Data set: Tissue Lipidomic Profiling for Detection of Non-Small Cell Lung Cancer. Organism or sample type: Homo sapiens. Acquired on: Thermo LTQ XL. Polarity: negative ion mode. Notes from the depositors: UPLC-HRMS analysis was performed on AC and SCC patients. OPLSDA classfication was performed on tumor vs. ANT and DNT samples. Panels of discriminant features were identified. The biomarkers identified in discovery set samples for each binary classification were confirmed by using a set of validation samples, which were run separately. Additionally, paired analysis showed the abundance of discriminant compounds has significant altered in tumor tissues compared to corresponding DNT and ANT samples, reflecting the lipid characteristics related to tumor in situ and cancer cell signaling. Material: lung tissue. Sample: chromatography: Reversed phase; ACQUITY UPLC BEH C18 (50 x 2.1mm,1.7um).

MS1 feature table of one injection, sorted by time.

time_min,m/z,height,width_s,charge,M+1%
4.76,818.554,4.4e5,8,1,48
4.76,136.998,1.6e5,22,-,-
4.76,223.027,1.4e5,11,-,-
4.76,313.078,8.7e4,12,-,-
4.76,144.065,5.3e4,28,-,-
4.76,218.010,4.5e4,11,-,-
4.78,593.121,2.8e5,7,1,58
4.78,842.516,7.5e4,5,-,-
4.78,290.087,6.6e4,15,-,-
4.78,481.331,3.9e4,8,-,-
4.80,683.171,8.6e4,11,1,63
4.80,208.025,6.3e4,55,-,-
4.82,134.864,1.6e5,5,-,-
4.82,103.038,8.7e4,7,-,-
4.84,132.866,4.1e5,6,-,-
4.84,185.009,3.3e5,6,-,-
4.84,136.997,3.0e5,6,-,-
4.91,548.408,5.4e5,6,-,-
4.91,193.132,5.4e5,7,-,-
4.91,100.837,4.2e5,10,-,-
4.93,721.491,4.5e5,8,-,-
4.95,186.377,5.3e5,9,-,-
4.99,169.014,5.0e5,26,-,-
4.99,185.009,4.1e5,18,-,-
5.05,115.919,4.4e5,8,-,-
5.05,875.569,4.1e5,7,-,-
5.07,734.505,5.5e5,18,-,-
5.09,101.062,2.1e5,9,-,-
5.12,212.020,2.8e5,10,-,-
5.12,766.539,2.7e5,13,-,-
5.12,101.062,2.0e5,8,-,-
5.14,716.524,4.3e5,9,-,-
5.14,183.030,1.8e5,30,-,-
5.14,192.377,1.6e5,7,-,-
5.14,207.999,1.1e5,10,-,-
5.16,185.993,2.8e5,17,-,-
5.16,691.510,2.0e5,7,-,-
5.16,151.014,1.9e5,15,-,-
5.18,164.993,3.2e5,23,-,-
5.18,203.020,2.2e5,32,-,-
5.18,208.381,1.9e5,7,-,-
5.18,176.009,1.7e5,7,-,-
5.18,119.006,1.3e5,10,-,-
5.18,135.969,1.2e5,21,-,-
5.22,155.008,1.2e5,24,-,-
5.22,176.993,1.1e5,28,-,-
5.22,206.019,7.0e4,7,-,-
5.24,715.475,4.7e5,10,1,40
5.24,712.491,3.2e5,32,1,49
5.24,745.546,2.7e5,10,1,44
5.24,869.427,2.2e5,8,-,-
5.24,896.535,2.1e5,18,1,37
5.24,759.565,1.5e5,9,-,-
5.24,201.004,1.4e5,33,-,-
5.24,780.525,1.3e5,10,-,-
5.24,106.003,1.2e5,19,-,-
5.24,686.475,1.0e5,18,-,-
5.24,188.020,9.6e4,30,-,-
5.24,151.025,7.1e4,7,-,-
5.28,737.492,1.5e5,23,-,-
5.28,1167.700,1.4e5,8,-,-
5.28,945.384,1.0e5,10,-,-
5.28,180.030,9.4e4,9,-,-
5.30,132.019,1.4e5,23,-,-
5.30,188.941,1.3e5,21,-,-
5.30,390.870,1.2e5,6,-,-
5.30,596.488,7.0e4,8,-,-
5.30,236.104,6.8e4,25,-,-
5.30,138.018,6.7e4,32,-,-
5.30,233.154,6.6e4,30,-,-
5.30,109.998,5.5e4,16,-,-
5.32,867.538,2.6e5,17,1,67
5.32,838.560,2.4e5,18,1,51
5.32,204.988,1.2e5,10,-,-
5.32,140.010,8.5e4,14,-,-
5.32,213.988,6.0e4,18,-,-
5.32,214.885,3.8e4,8,-,-
5.32,311.001,3.4e4,11,-,-
5.33,893.553,8.5e4,13,-,-
5.33,130.049,6.5e4,16,-,-
5.33,230.031,5.2e4,21,-,-
5.33,844.569,5.2e4,13,-,-
5.33,248.972,4.7e4,22,-,-
5.33,158.035,4.4e4,23,-,-
5.35,135.030,3.1e5,14,-,-
5.35,762.534,2.4e5,16,-,-
5.35,784.548,9.7e4,13,-,-
5.35,733.483,8.2e4,23,-,-
5.35,150.990,5.9e4,18,-,-
5.35,281.248,5.2e4,17,-,-
5.35,179.045,4.4e4,19,-,-
5.37,204.004,9.9e4,28,-,-
5.37,123.007,8.4e4,13,-,-
5.37,505.332,6.9e4,20,-,-
5.37,1168.704,6.7e4,11,-,-
5.37,459.326,6.5e4,20,-,-
5.37,170.009,5.8e4,8,-,-
5.37,127.997,4.7e4,17,-,-
5.37,184.025,4.3e4,13,-,-
5.37,154.013,4.0e4,8,-,-
5.39,133.998,4.3e5,5,-,-
5.39,740.522,1.0e5,10,-,-
5.39,923.383,9.3e4,19,-,-
5.39,866.590,8.5e4,10,-,-
5.39,921.382,8.4e4,12,-,-
5.39,207.050,8.3e4,22,-,-
5.39,231.999,6.4e4,26,-,-
5.39,167.008,6.0e4,13,-,-
5.41,121.028,3.3e5,35,-,-
5.41,834.561,2.0e5,13,1,51
5.41,843.476,1.1e5,10,-,-
5.41,103.038,8.7e4,40,-,-
5.41,953.523,7.0e4,17,-,-
5.41,149.023,6.0e4,19,-,-
5.41,600.520,5.5e4,8,-,-
5.41,720.537,4.9e4,15,-,-
5.41,157.049,4.9e4,19,-,-
5.43,855.585,9.6e4,15,-,-
5.43,922.383,8.8e4,15,-,-
5.43,161.993,7.8e4,33,-,-
5.43,920.383,7.5e4,17,-,-
5.43,224.802,5.1e4,20,-,-
5.43,163.024,4.9e4,22,-,-
5.43,142.049,4.8e4,22,-,-
5.43,131.070,4.7e4,17,-,-
5.47,845.427,2.8e5,16,1,68
5.47,222.015,1.1e5,30,-,-
5.47,1084.662,1.1e5,17,-,-
5.47,886.428,7.8e4,16,-,-
5.47,741.490,7.6e4,19,-,-
5.47,918.546,7.3e4,14,1,51
5.47,917.382,6.8e4,14,-,-
5.47,207.004,4.3e4,18,-,-
5.49,808.549,1.4e5,13,-,-
5.49,367.263,8.8e4,27,-,-
5.49,129.054,7.6e4,33,-,-
5.49,221.154,5.6e4,23,-,-
5.49,924.386,5.2e4,14,-,-
5.49,218.010,5.1e4,19,-,-
5.49,207.014,3.8e4,18,-,-
5.51,213.004,1.0e5,31,-,-
5.51,815.487,9.4e4,17,-,-
5.51,892.608,8.0e4,15,-,-
5.51,557.456,5.5e4,8,-,-
5.51,481.331,4.0e4,12,-,-
5.51,135.001,3.9e4,15,-,-
5.53,1175.775,3.0e5,13,1,93
5.53,894.586,9.6e4,9,-,-
5.53,871.443,9.3e4,13,-,-
5.53,134.046,5.4e4,20,-,-
5.53,115.038,4.8e4,17,-,-
5.53,221.030,4.3e4,11,-,-
5.55,814.559,4.7e5,15,-,-
5.55,922.610,9.3e4,20,1,73
5.55,180.004,5.9e4,16,-,-
5.55,235.925,5.8e4,9,-,-
5.55,559.472,5.1e4,11,-,-
5.55,423.326,3.6e4,7,-,-
5.55,219.015,3.0e4,8,-,-
5.57,135.030,3.3e5,14,-,-
5.57,174.955,1.6e5,49,-,-
5.57,209.065,5.2e4,6,-,-
5.57,186.112,4.0e4,17,-,-
5.57,157.086,3.2e4,10,-,-
5.58,293.175,2.9e5,36,-,-
5.58,666.058,1.0e5,31,1,48
5.58,144.044,7.5e4,20,-,-
5.58,603.484,5.4e4,8,-,-
5.58,130.040,4.6e4,9,-,-
5.58,243.061,3.5e4,6,-,-
5.58,311.201,3.5e4,8,-,-
5.58,100.288,3.4e4,6,-,-
5.60,836.580,5.0e5,16,1,61
5.60,132.866,1.9e5,12,-,-
5.60,134.863,9.7e4,30,-,-
5.60,148.014,9.1e4,28,-,-
5.60,269.212,6.3e4,22,-,-
5.60,136.861,6.2e4,10,-,-
5.60,813.488,6.0e4,14,-,-
5.60,383.352,5.1e4,20,-,-
5.60,185.081,4.2e4,23,-,-
5.60,194.010,4.2e4,14,-,-
5.60,137.034,3.8e4,7,-,-
5.62,173.081,9.7e4,33,-,-
5.62,147.001,7.0e4,27,-,-
5.62,145.049,6.9e4,26,-,-
5.62,184.014,6.3e4,24,-,-
5.66,196.983,7.4e4,11,-,-
5.66,762.570,5.6e4,9,-,-
5.68,571.468,2.0e5,8,-,-
5.68,192.881,7.4e4,16,-,-
5.68,181.070,6.4e4,10,-,-
5.69,544.449,4.4e5,7,1,44
5.69,159.065,1.1e5,37,-,-
5.69,186.377,9.5e4,34,-,-
5.69,508.472,8.0e4,8,-,-
5.71,794.555,4.9e5,14,1,66
5.71,135.030,3.4e5,82,-,-
5.71,818.515,1.2e5,9,-,-
5.71,221.024,6.9e4,9,-,-
